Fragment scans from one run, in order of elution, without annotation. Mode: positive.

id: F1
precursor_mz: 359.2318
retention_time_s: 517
m/z	abundance
90.947	46
133.997	48
209.065	49
359.230	999

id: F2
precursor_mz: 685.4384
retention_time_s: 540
m/z	abundance
176.050	30
204.043	18
365.094	19
527.166	19
683.323	27
683.435	336
683.631	30
685.439	999

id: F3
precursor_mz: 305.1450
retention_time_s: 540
m/z	abundance
105.044	59
171.044	57
184.960	132
193.174	50
212.223	49
305.142	999

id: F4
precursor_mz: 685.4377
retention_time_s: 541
m/z	abundance
133.992	25
176.047	30
179.010	22
365.100	44
399.104	21
683.290	22
683.436	466
683.642	21
685.438	999

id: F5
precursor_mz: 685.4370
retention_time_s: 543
m/z	abundance
80.919	28
176.046	60
330.030	26
365.092	34
369.138	38
527.156	33
683.432	526
683.603	31
685.439	999

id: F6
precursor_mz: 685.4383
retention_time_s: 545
m/z	abundance
80.918	32
140.044	33
176.044	28
184.877	33
216.906	33
345.226	36
365.095	44
683.357	30
683.436	510
685.438	999

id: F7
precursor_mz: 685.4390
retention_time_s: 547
m/z	abundance
162.028	80
176.045	83
184.961	92
226.937	41
365.097	65
683.435	448
683.633	61
685.438	999

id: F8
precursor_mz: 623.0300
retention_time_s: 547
m/z	abundance
331.953	98
351.951	92
365.098	65
393.960	156
413.969	138
415.969	75
455.982	128
475.990	159
477.986	161
540.002	683
541.012	84
558.013	297
621.404	78
623.031	999

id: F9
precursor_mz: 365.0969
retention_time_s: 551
m/z	abundance
90.946	151
158.942	52
162.027	113
184.867	205
203.037	250
347.082	96
363.160	52
365.096	999

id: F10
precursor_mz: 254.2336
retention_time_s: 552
m/z	abundance
83.055	47
95.056	47
123.092	67
138.032	48
156.153	101
210.206	107
212.220	999
213.222	53
254.233	49

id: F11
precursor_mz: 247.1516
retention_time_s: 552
m/z	abundance
83.029	65
124.061	999
125.065	42
148.065	178
149.070	46
165.093	110
189.094	49
191.042	34
205.087	34

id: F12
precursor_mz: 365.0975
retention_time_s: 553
m/z	abundance
90.948	87
150.038	43
158.942	125
184.870	78
203.035	172
347.094	88
365.097	999

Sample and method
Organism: Amycolatopsis sp. AA4
Instrument: impact HD
Study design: Amycolatopsis sp. AA4 was grown on ISP2 agar and extracted to profile its metabolites by LC-MS/MS. Culture extracts are run alongside uninoculated medium controls, analysis blanks and pooled QC samples.
This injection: extract: 50% methanol in water; method: C18 reversed phase, positive ESI, Q-TOF (impact HD); genome: CP024894; time: 4 days; medium: ISP2 agar; strain: AA4
Dataset: Amycolatopsis sp AA4 - small dataset
